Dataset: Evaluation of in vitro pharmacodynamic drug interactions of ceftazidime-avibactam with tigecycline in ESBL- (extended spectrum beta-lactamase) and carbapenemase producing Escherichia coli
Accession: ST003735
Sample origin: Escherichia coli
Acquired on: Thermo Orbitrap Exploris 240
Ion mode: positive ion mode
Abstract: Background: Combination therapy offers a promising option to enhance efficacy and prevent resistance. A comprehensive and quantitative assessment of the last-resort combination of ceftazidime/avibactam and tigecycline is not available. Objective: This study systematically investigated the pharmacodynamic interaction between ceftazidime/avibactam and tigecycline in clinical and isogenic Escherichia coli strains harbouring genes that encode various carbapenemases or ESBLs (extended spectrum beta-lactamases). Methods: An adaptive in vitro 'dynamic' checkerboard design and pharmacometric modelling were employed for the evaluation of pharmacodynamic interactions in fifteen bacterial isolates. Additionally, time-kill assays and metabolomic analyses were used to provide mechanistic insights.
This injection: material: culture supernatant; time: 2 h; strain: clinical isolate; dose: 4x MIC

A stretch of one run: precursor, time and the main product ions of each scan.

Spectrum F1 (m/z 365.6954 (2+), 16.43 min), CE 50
77.477 (24), 84.081 (100), 88.993 (30), 112.544 (24), 129.102 (39), 178.443 (29), 228.411 (76), 287.490 (27), 599.712 (23), 665.694 (24)

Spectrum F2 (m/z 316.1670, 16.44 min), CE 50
51.552 (16), 64.471 (17), 65.744 (17), 70.065 (35), 72.081 (28), 116.276 (15), 129.685 (17), 158.093 (18), 228.408 (100)

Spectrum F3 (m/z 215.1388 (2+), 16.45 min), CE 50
70.065 (100), 215.139 (3), 228.415 (2)

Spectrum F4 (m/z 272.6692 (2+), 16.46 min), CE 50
60.056 (25), 70.065 (83), 72.081 (19), 84.081 (31), 121.777 (19), 182.809 (18), 207.215 (20), 228.398 (31), 228.429 (100), 422.331 (18)

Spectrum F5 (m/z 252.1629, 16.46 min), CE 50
72.081 (32), 84.081 (100), 110.071 (39), 111.075 (35), 129.103 (31)

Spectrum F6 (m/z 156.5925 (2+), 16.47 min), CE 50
60.056 (10), 70.065 (26), 82.053 (11), 83.060 (14), 86.096 (4), 93.045 (11), 95.061 (3), 98.624 (3), 110.071 (100), 111.075 (3), 112.087 (3), 116.071 (5), 175.120 (9), 228.418 (18)

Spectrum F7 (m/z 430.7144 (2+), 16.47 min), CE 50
98.335 (35), 129.103 (62), 130.086 (36), 202.417 (35), 228.408 (100), 228.434 (52)

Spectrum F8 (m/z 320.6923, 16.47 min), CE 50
84.081 (45), 100.693 (17), 110.071 (30), 137.511 (14), 214.282 (17), 228.401 (84), 228.433 (100)

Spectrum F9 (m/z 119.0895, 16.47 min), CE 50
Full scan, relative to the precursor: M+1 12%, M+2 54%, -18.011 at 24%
46.939 (23), 58.798 (24), 73.084 (100), 93.699 (26)

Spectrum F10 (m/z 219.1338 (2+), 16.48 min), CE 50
56.050 (18), 60.044 (42), 63.492 (10), 72.081 (22), 74.060 (70), 84.081 (16), 86.096 (54), 119.827 (10), 173.128 (11), 211.936 (10), 228.396 (36), 228.428 (100), 301.299 (10), 302.017 (11)

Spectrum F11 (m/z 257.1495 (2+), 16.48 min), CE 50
70.065 (13), 71.320 (7), 84.081 (23), 95.060 (6), 97.353 (6), 98.060 (29), 98.096 (100), 126.055 (7), 130.025 (7), 139.088 (8), 223.146 (7), 228.396 (28), 228.428 (95), 357.363 (6)

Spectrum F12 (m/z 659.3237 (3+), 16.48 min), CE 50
160.663 (39), 182.279 (30), 191.142 (41), 228.430 (100), 255.617 (31), 502.993 (42), 547.995 (35), 911.953 (57)
